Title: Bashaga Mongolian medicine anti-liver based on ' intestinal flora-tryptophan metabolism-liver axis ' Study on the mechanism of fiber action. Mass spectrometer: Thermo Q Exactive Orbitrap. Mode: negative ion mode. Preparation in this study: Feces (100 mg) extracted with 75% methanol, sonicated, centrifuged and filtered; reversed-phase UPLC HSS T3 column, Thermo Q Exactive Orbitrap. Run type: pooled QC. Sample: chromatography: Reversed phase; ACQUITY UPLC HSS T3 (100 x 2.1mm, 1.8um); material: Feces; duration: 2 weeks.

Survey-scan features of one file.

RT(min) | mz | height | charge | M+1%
3.44 | 268.0649 | 3.0e5 | - | -
3.44 | 391.2706 | 2.9e5 | - | -
3.44 | 346.1505 | 2.2e5 | - | -
3.44 | 454.2664 | 2.1e5 | - | -
3.44 | 447.1693 | 1.8e5 | - | -
3.44 | 171.1018 | 1.8e5 | - | -
3.44 | 429.1952 | 1.3e5 | - | -
3.44 | 617.2996 | 1.2e5 | - | -
3.48 | 317.1064 | 3.7e5 | - | -
3.48 | 412.1040 | 3.3e5 | - | -
3.48 | 335.1171 | 2.9e5 | - | -
3.48 | 273.1345 | 2.9e5 | - | -
3.48 | 530.2541 | 2.7e5 | - | -
3.48 | 347.2077 | 2.5e5 | - | -
3.48 | 249.0801 | 2.3e5 | - | -
3.48 | 541.3018 | 1.9e5 | - | -
3.48 | 319.1301 | 1.7e5 | - | -
3.48 | 401.1637 | 1.7e5 | - | -
3.48 | 217.1440 | 1.5e5 | - | -
3.48 | 422.2036 | 1.3e5 | - | -
3.48 | 228.0746 | 1.3e5 | - | -
3.48 | 523.2902 | 1.2e5 | - | -
3.48 | 415.1425 | 1.2e5 | - | -
3.48 | 429.2125 | 1.1e5 | - | -
3.48 | 325.1658 | 1.1e5 | - | -
3.51 | 571.2534 | 5.2e5 | - | -
3.51 | 229.1078 | 4.3e5 | - | -
3.51 | 211.0606 | 3.7e5 | - | -
3.51 | 247.1550 | 3.3e5 | - | -
3.51 | 233.0430 | 3.1e5 | - | -
3.51 | 433.1900 | 2.9e5 | - | -
3.51 | 255.1236 | 2.6e5 | - | -
3.51 | 311.1500 | 2.5e5 | - | -
3.51 | 449.1854 | 2.5e5 | - | -
3.51 | 381.1587 | 2.4e5 | - | -
3.51 | 437.3020 | 2.4e5 | - | -
3.51 | 589.3038 | 2.4e5 | - | -
3.51 | 439.2693 | 2.1e5 | - | -
3.51 | 185.0812 | 1.8e5 | - | -
3.51 | 231.1599 | 1.7e5 | - | -
3.51 | 473.1850 | 1.6e5 | - | -
3.51 | 557.2786 | 1.4e5 | - | -
3.51 | 511.2911 | 1.4e5 | - | -
3.51 | 489.1798 | 1.3e5 | - | -
3.51 | 557.2423 | 1.2e5 | - | -
3.55 | 351.1117 | 5.3e5 | - | -
3.55 | 315.1814 | 5.1e5 | - | -
3.55 | 357.1920 | 4.7e5 | - | -
3.55 | 383.2078 | 4.5e5 | 1 | 34
3.55 | 341.1969 | 4.3e5 | - | -
3.55 | 321.1819 | 4.1e5 | - | -
3.55 | 297.1707 | 4.1e5 | - | -
3.55 | 421.1532 | 3.8e5 | - | -
3.55 | 401.2181 | 3.6e5 | - | -
3.55 | 369.2283 | 3.4e5 | - | -
3.55 | 351.2176 | 3.2e5 | - | -
3.55 | 279.0910 | 3.0e5 | - | -
3.55 | 414.0806 | 2.8e5 | - | -
3.55 | 337.1327 | 2.7e5 | - | -
3.55 | 437.2540 | 2.6e5 | - | -
3.55 | 197.0812 | 2.5e5 | - | -
3.55 | 537.3072 | 2.5e5 | - | -
3.55 | 327.1813 | 2.5e5 | - | -
3.55 | 539.3222 | 2.4e5 | - | -
3.55 | 345.1920 | 2.4e5 | - | -
3.55 | 425.1852 | 2.4e5 | - | -
3.55 | 355.1759 | 2.4e5 | - | -
3.55 | 406.2082 | 2.2e5 | - | -
3.55 | 501.2164 | 2.2e5 | - | -
3.55 | 437.2210 | 2.1e5 | - | -
3.55 | 409.2596 | 2.0e5 | - | -
3.55 | 543.2631 | 1.8e5 | - | -
3.55 | 417.2131 | 1.8e5 | - | -
3.55 | 433.2443 | 1.8e5 | - | -
3.55 | 498.3153 | 1.8e5 | - | -
3.55 | 493.2808 | 1.7e5 | - | -
3.55 | 435.2389 | 1.6e5 | - | -
3.55 | 451.2006 | 1.6e5 | - | -
3.55 | 421.2811 | 1.6e5 | - | -
3.55 | 399.1481 | 1.6e5 | - | -
3.55 | 410.2396 | 1.5e5 | - | -
3.55 | 555.3173 | 1.5e5 | - | -
3.55 | 569.2782 | 1.5e5 | - | -
3.55 | 559.2576 | 1.4e5 | - | -
3.55 | 303.1088 | 1.3e5 | - | -
3.55 | 619.3154 | 1.3e5 | - | -
3.55 | 377.1973 | 1.2e5 | - | -
3.55 | 503.2314 | 1.2e5 | - | -
3.55 | 397.2232 | 1.0e5 | - | -
3.58 | 424.2788 | 5.2e5 | - | -
3.58 | 337.1658 | 4.8e5 | - | -
3.58 | 415.1795 | 4.3e5 | - | -
3.58 | 495.2965 | 4.1e5 | - | -
3.58 | 235.1007 | 3.3e5 | - | -
3.58 | 261.1131 | 3.3e5 | - | -
3.58 | 551.3226 | 3.1e5 | - | -
3.58 | 267.1237 | 2.9e5 | - | -
3.58 | 373.1869 | 2.7e5 | - | -
3.58 | 489.2706 | 2.5e5 | - | -
3.58 | 293.1066 | 2.5e5 | - | -
3.58 | 483.2061 | 2.4e5 | - | -
3.58 | 430.2808 | 2.1e5 | - | -
3.58 | 450.2351 | 1.8e5 | - | -
3.58 | 419.2651 | 1.8e5 | - | -
3.58 | 341.1603 | 1.8e5 | - | -
3.58 | 317.1507 | 1.8e5 | - | -
3.58 | 325.1316 | 1.8e5 | - | -
3.58 | 390.2582 | 1.7e5 | - | -
3.58 | 369.1922 | 1.5e5 | - | -
3.58 | 399.2026 | 1.5e5 | - | -
3.58 | 573.2731 | 1.4e5 | - | -
3.58 | 571.2189 | 1.4e5 | - | -
3.58 | 519.2963 | 1.3e5 | - | -
3.62 | 135.9698 | 2.0e5 | - | -
3.62 | 166.0217 | 6.6e4 | - | -
3.65 | 493.3009 | 4.7e5 | - | -
3.65 | 419.1354 | 4.7e5 | - | -
3.65 | 269.1395 | 4.1e5 | - | -
3.65 | 299.1864 | 4.1e5 | - | -
3.65 | 365.2334 | 3.7e5 | - | -
3.65 | 279.1237 | 3.5e5 | - | -
3.65 | 514.2838 | 3.2e5 | - | -
3.65 | 601.2300 | 3.1e5 | - | -
3.65 | 500.2980 | 2.9e5 | - | -
3.65 | 408.2239 | 2.5e5 | - | -
3.65 | 651.2912 | 2.1e5 | - | -
3.65 | 343.1762 | 2.1e5 | - | -
3.65 | 567.3537 | 1.8e5 | - | -
3.65 | 388.2425 | 1.8e5 | - | -
3.65 | 507.2965 | 1.8e5 | - | -
3.65 | 438.2710 | 1.7e5 | - | -
3.65 | 461.3236 | 1.5e5 | - | -
3.65 | 259.1815 | 1.3e5 | - | -
3.65 | 510.3156 | 1.2e5 | - | -
3.65 | 555.2629 | 1.2e5 | - | -
3.65 | 371.2073 | 1.1e5 | - | -
3.65 | 499.3278 | 1.1e5 | - | -
3.65 | 541.2474 | 1.1e5 | - | -
3.65 | 323.1508 | 9.7e4 | - | -
3.69 | 375.2754 | 4.5e5 | 1 | 25
3.69 | 513.3433 | 4.3e5 | 1 | 34
3.69 | 515.3127 | 4.3e5 | - | -
3.69 | 409.2232 | 4.0e5 | - | -
3.69 | 235.0643 | 3.6e5 | - | -
3.69 | 525.3070 | 3.5e5 | 1 | 27
3.69 | 482.2609 | 3.4e5 | - | -
3.69 | 503.3014 | 3.3e5 | - | -
3.69 | 395.2088 | 2.7e5 | - | -
3.69 | 445.2266 | 2.6e5 | - | -
3.69 | 343.1198 | 2.6e5 | - | -
3.69 | 431.2292 | 2.5e5 | - | -
3.69 | 483.2367 | 2.2e5 | - | -
3.69 | 445.3287 | 2.2e5 | - | -
3.69 | 257.1758 | 2.1e5 | - | -
3.69 | 569.3331 | 1.8e5 | - | -
3.69 | 413.1638 | 1.8e5 | - | -
3.69 | 521.3119 | 1.8e5 | - | -
3.69 | 541.3381 | 1.7e5 | - | -
3.69 | 253.1444 | 1.6e5 | - | -
3.69 | 407.2078 | 1.6e5 | - | -
3.69 | 197.1176 | 1.3e5 | - | -
3.69 | 480.3049 | 1.3e5 | - | -
3.69 | 486.2241 | 1.3e5 | - | -
3.69 | 561.2743 | 1.2e5 | - | -
3.69 | 288.6197 | 1.2e5 | - | -
3.69 | 481.2797 | 1.2e5 | - | -
3.69 | 505.2808 | 1.0e5 | - | -
3.69 | 321.1373 | 9.3e4 | - | -
3.72 | 355.1222 | 3.1e5 | - | -
3.72 | 457.1901 | 1.0e5 | - | -
3.72 | 176.0344 | 1.0e5 | - | -
3.72 | 316.1848 | 7.0e4 | - | -
3.76 | 155.1067 | 5.0e5 | - | -
3.76 | 227.0921 | 4.1e5 | - | -
3.76 | 349.0848 | 3.9e5 | - | -
3.76 | 430.2268 | 3.5e5 | - | -
3.76 | 537.3431 | 3.0e5 | - | -
3.76 | 407.3004 | 1.6e5 | - | -
3.80 | 456.2718 | 5.2e5 | - | -
3.80 | 301.2020 | 5.1e5 | 1 | 17
3.80 | 344.1504 | 2.2e5 | - | -
3.80 | 145.0859 | 1.8e5 | - | -
3.80 | 429.2516 | 1.8e5 | - | -
3.83 | 351.0844 | 3.1e5 | - | -
3.83 | 316.1349 | 2.9e5 | 2 | 31
3.83 | 255.1600 | 2.8e5 | - | -
3.83 | 633.2931 | 2.6e5 | - | -
3.83 | 363.2386 | 2.5e5 | - | -
3.83 | 309.1345 | 1.9e5 | - | -
3.83 | 558.3108 | 1.3e5 | - | -
3.83 | 484.2548 | 1.2e5 | - | -
3.83 | 355.2128 | 9.1e4 | - | -
3.83 | 403.1890 | 8.7e4 | - | -
3.83 | 236.0722 | 7.1e4 | - | -
3.83 | 323.1250 | 6.7e4 | - | -
3.87 | 283.0611 | 4.7e5 | - | -
3.87 | 479.3014 | 4.7e5 | - | -
3.87 | 269.1758 | 4.4e5 | - | -
3.87 | 139.1117 | 4.1e5 | - | -
3.87 | 223.0947 | 4.0e5 | - | -
3.87 | 401.2542 | 4.0e5 | - | -
3.87 | 607.3136 | 3.9e5 | - | -
3.87 | 413.2573 | 3.8e5 | - | -
3.87 | 463.3068 | 3.8e5 | - | -
3.87 | 353.2334 | 3.6e5 | 1 | 21
3.87 | 371.2440 | 3.6e5 | - | -
3.87 | 509.3118 | 3.5e5 | - | -
3.87 | 295.1549 | 2.9e5 | - | -
3.87 | 877.3657 | 2.8e5 | - | -
3.87 | 134.8639 | 2.7e5 | - | -
3.87 | 411.2057 | 2.6e5 | - | -
3.87 | 325.2020 | 2.6e5 | - | -
3.87 | 523.3275 | 2.6e5 | - | -
3.87 | 379.2490 | 2.5e5 | - | -
3.87 | 551.2681 | 2.4e5 | - | -
3.87 | 505.3175 | 2.4e5 | - | -
3.87 | 585.2350 | 2.2e5 | - | -
3.87 | 191.8543 | 1.8e5 | - | -
3.87 | 583.2946 | 1.7e5 | - | -
3.87 | 136.8621 | 1.4e5 | - | -
3.87 | 419.3127 | 1.3e5 | - | -
3.87 | 238.1082 | 1.3e5 | - | -
3.87 | 847.3544 | 1.2e5 | - | -
3.87 | 478.2918 | 1.1e5 | - | -
3.87 | 393.2646 | 1.1e5 | - | -
3.87 | 407.2442 | 1.0e5 | - | -
3.87 | 436.2555 | 9.8e4 | - | -
3.87 | 337.2023 | 8.2e4 | - | -
3.87 | 371.1531 | 8.2e4 | - | -
3.87 | 445.2008 | 8.0e4 | - | -
3.87 | 569.3697 | 7.9e4 | - | -
3.87 | 443.1741 | 7.7e4 | - | -
3.87 | 370.2317 | 6.4e4 | - | -
3.87 | 417.2287 | 6.0e4 | - | -
3.87 | 479.2649 | 5.9e4 | - | -
3.94 | 193.0863 | 4.1e5 | - | -
3.94 | 629.2601 | 2.2e5 | - | -
3.94 | 475.3062 | 2.1e5 | - | -
3.94 | 399.1847 | 1.7e5 | - | -
3.94 | 615.2336 | 1.2e5 | - | -
3.94 | 565.2473 | 1.2e5 | - | -
3.94 | 303.1715 | 1.1e5 | - | -
3.98 | 373.2595 | 5.4e5 | 1 | 20
3.98 | 486.2710 | 3.9e5 | 1 | 31
3.98 | 459.2519 | 3.4e5 | - | -
3.98 | 403.2491 | 3.0e5 | 1 | 28
3.98 | 611.3445 | 3.0e5 | 1 | 45
3.98 | 213.1127 | 2.9e5 | - | -
3.98 | 393.2284 | 2.8e5 | 1 | 22
3.98 | 491.2631 | 2.7e5 | - | -
3.98 | 433.2589 | 2.7e5 | 1 | 34
3.98 | 477.2857 | 2.6e5 | - | -
3.98 | 569.3145 | 2.6e5 | - | -
3.98 | 347.1510 | 2.5e5 | - | -
3.98 | 164.8352 | 2.4e5 | - | -
3.98 | 449.2543 | 2.2e5 | - | -
3.98 | 613.2293 | 2.1e5 | - | -
3.98 | 461.2910 | 2.1e5 | - | -
3.98 | 466.2660 | 2.0e5 | - | -
3.98 | 239.0922 | 2.0e5 | - | -
3.98 | 493.3172 | 1.7e5 | 1 | 41
3.98 | 329.1971 | 1.6e5 | - | -
3.98 | 311.1864 | 1.4e5 | - | -
3.98 | 452.2739 | 1.3e5 | - | -
3.98 | 212.8841 | 1.2e5 | - | -
3.98 | 465.2487 | 1.2e5 | - | -
3.98 | 421.2262 | 1.1e5 | - | -
3.98 | 465.2854 | 1.1e5 | - | -
3.98 | 309.1708 | 1.1e5 | - | -
3.98 | 345.1708 | 9.8e4 | - | -
3.98 | 335.1864 | 8.0e4 | - | -
3.98 | 391.2127 | 7.3e4 | - | -
3.98 | 401.2005 | 6.8e4 | - | -
3.98 | 425.2548 | 6.4e4 | - | -
3.98 | 483.3331 | 6.1e4 | - | -
3.98 | 372.2476 | 5.3e4 | - | -
3.98 | 221.0813 | 4.9e4 | - | -
3.98 | 240.0747 | 4.2e4 | - | -
4.01 | 535.3275 | 4.9e5 | 1 | 27
4.01 | 419.2439 | 4.1e5 | 1 | 25
4.01 | 435.2749 | 2.8e5 | - | -
4.01 | 491.3018 | 2.3e5 | - | -
4.01 | 551.3585 | 1.8e5 | - | -
4.01 | 467.2316 | 1.8e5 | - | -
4.01 | 525.3432 | 1.8e5 | - | -
4.01 | 583.2184 | 1.8e5 | - | -
4.01 | 328.2210 | 1.7e5 | - | -
4.01 | 273.0765 | 1.7e5 | - | -
4.01 | 399.1478 | 1.5e5 | - | -
4.01 | 401.2331 | 1.4e5 | - | -
4.01 | 528.3173 | 1.2e5 | - | -
4.01 | 539.3588 | 1.1e5 | - | -
4.01 | 414.2321 | 9.2e4 | - | -
4.01 | 449.2903 | 9.1e4 | - | -
4.01 | 307.1551 | 8.6e4 | - | -
4.01 | 365.1631 | 7.5e4 | - | -
4.01 | 541.2844 | 7.5e4 | - | -
4.01 | 439.1795 | 6.7e4 | - | -
4.01 | 419.2103 | 6.7e4 | - | -
4.09 | 279.1601 | 3.2e5 | - | -
4.09 | 473.3271 | 2.4e5 | - | -
4.09 | 293.1395 | 2.0e5 | - | -
4.12 | 517.0987 | 4.8e5 | - | -
4.12 | 425.3023 | 4.1e5 | - | -
4.12 | 567.2991 | 3.9e5 | - | -
4.12 | 553.3387 | 3.9e5 | - | -
4.12 | 429.3334 | 3.6e5 | - | -
4.12 | 503.3383 | 3.1e5 | - | -
4.12 | 361.2861 | 2.7e5 | - | -
4.12 | 553.3200 | 2.6e5 | - | -
4.12 | 555.2991 | 1.9e5 | - | -
4.12 | 316.1168 | 1.7e5 | - | -
4.12 | 443.2568 | 1.6e5 | - | -
4.12 | 429.1946 | 1.3e5 | - | -
4.12 | 109.0394 | 1.2e5 | - | -
4.12 | 539.2679 | 1.1e5 | - | -
4.12 | 464.2184 | 1.0e5 | - | -
4.12 | 501.2850 | 9.9e4 | - | -
4.12 | 399.2384 | 9.6e4 | - | -
4.12 | 521.3486 | 9.2e4 | - | -
4.12 | 447.2752 | 7.3e4 | - | -
4.12 | 138.0185 | 7.0e4 | - | -
4.12 | 134.0348 | 6.8e4 | - | -
4.12 | 213.8826 | 5.9e4 | - | -
4.12 | 537.1765 | 5.5e4 | - | -
4.12 | 523.3634 | 5.2e4 | - | -
4.12 | 559.2933 | 4.6e4 | - | -
4.16 | 243.8990 | 5.2e5 | - | -
4.16 | 451.2701 | 3.9e5 | - | -
4.16 | 124.8900 | 3.8e5 | - | -
4.16 | 523.3041 | 2.9e5 | 1 | 30
4.16 | 475.2685 | 2.6e5 | 1 | 29
4.16 | 475.3066 | 2.6e5 | - | -
4.16 | 355.2490 | 2.4e5 | - | -
4.16 | 170.8832 | 2.4e5 | - | -
4.16 | 497.3488 | 2.0e5 | - | -
4.16 | 159.8776 | 1.8e5 | - | -
4.16 | 145.8611 | 1.6e5 | - | -
4.16 | 178.8331 | 1.4e5 | - | -
4.16 | 277.1081 | 1.3e5 | - | -
4.16 | 395.2438 | 1.3e5 | 1 | 32
4.16 | 161.8747 | 1.3e5 | - | -
4.16 | 321.1708 | 1.3e5 | - | -
4.16 | 507.2049 | 1.2e5 | - | -
4.16 | 533.3118 | 1.0e5 | - | -
4.16 | 139.8716 | 9.7e4 | - | -
4.16 | 255.8220 | 9.4e4 | - | -
4.16 | 605.2982 | 8.4e4 | - | -
4.16 | 181.1226 | 8.2e4 | - | -
4.16 | 120.8976 | 7.8e4 | - | -
4.16 | 278.6064 | 5.7e4 | - | -
4.16 | 283.1916 | 5.6e4 | - | -
4.16 | 549.3440 | 5.5e4 | - | -
4.16 | 496.3363 | 5.2e4 | - | -
4.16 | 313.2022 | 4.5e4 | - | -
4.16 | 372.2385 | 3.7e4 | - | -
4.19 | 347.1863 | 2.2e5 | - | -
4.19 | 343.1192 | 1.8e5 | - | -
4.19 | 503.2323 | 1.1e5 | - | -
4.19 | 357.2283 | 7.3e4 | - | -
4.19 | 463.2706 | 3.5e4 | - | -
4.19 | 374.1049 | 2.7e4 | - | -
4.23 | 357.0617 | 4.3e5 | - | -
4.23 | 293.1066 | 3.0e5 | - | -
4.23 | 581.2784 | 2.3e5 | 1 | 34
4.23 | 485.2908 | 2.2e5 | - | -
4.23 | 183.1382 | 2.2e5 | - | -
4.23 | 519.3332 | 1.8e5 | - | -
4.23 | 517.3170 | 1.4e5 | 1 | 32
4.23 | 177.0548 | 1.2e5 | - | -
4.23 | 377.2333 | 1.0e5 | - | -
4.23 | 445.1140 | 7.7e4 | - | -
4.23 | 331.2129 | 5.2e4 | - | -
4.23 | 137.0345 | 4.7e4 | - | -
4.27 | 122.0346 | 6.7e4 | - | -
4.27 | 125.0344 | 6.2e4 | - | -
4.30 | 553.2107 | 4.6e5 | - | -
4.30 | 397.0378 | 4.6e5 | - | -
4.30 | 265.1445 | 3.8e5 | 1 | 19
4.30 | 421.1869 | 1.7e5 | - | -
4.34 | 363.2178 | 5.2e5 | - | -
4.34 | 465.3219 | 4.6e5 | 1 | 31
4.34 | 323.1863 | 4.5e5 | 1 | 21
4.34 | 421.9778 | 3.2e5 | - | -
4.34 | 423.9746 | 1.8e5 | - | -
4.34 | 491.1196 | 1.7e5 | - | -
4.34 | 357.1343 | 1.4e5 | - | -
4.34 | 435.2871 | 1.1e5 | - | -
4.34 | 414.0283 | 6.6e4 | - | -
4.34 | 115.0388 | 3.9e4 | - | -
4.38 | 941.5104 | 4.8e5 | 1 | 48
4.38 | 503.3014 | 3.7e5 | 1 | 36
4.38 | 373.1689 | 3.5e5 | 1 | 15
4.38 | 565.2471 | 3.3e5 | - | -
4.38 | 501.3220 | 2.4e5 | - | -
4.38 | 403.2696 | 1.7e5 | - | -
4.38 | 555.2968 | 1.1e5 | - | -
4.38 | 419.2802 | 9.1e4 | - | -
4.38 | 547.2943 | 7.5e4 | - | -
4.38 | 457.2958 | 6.7e4 | - | -
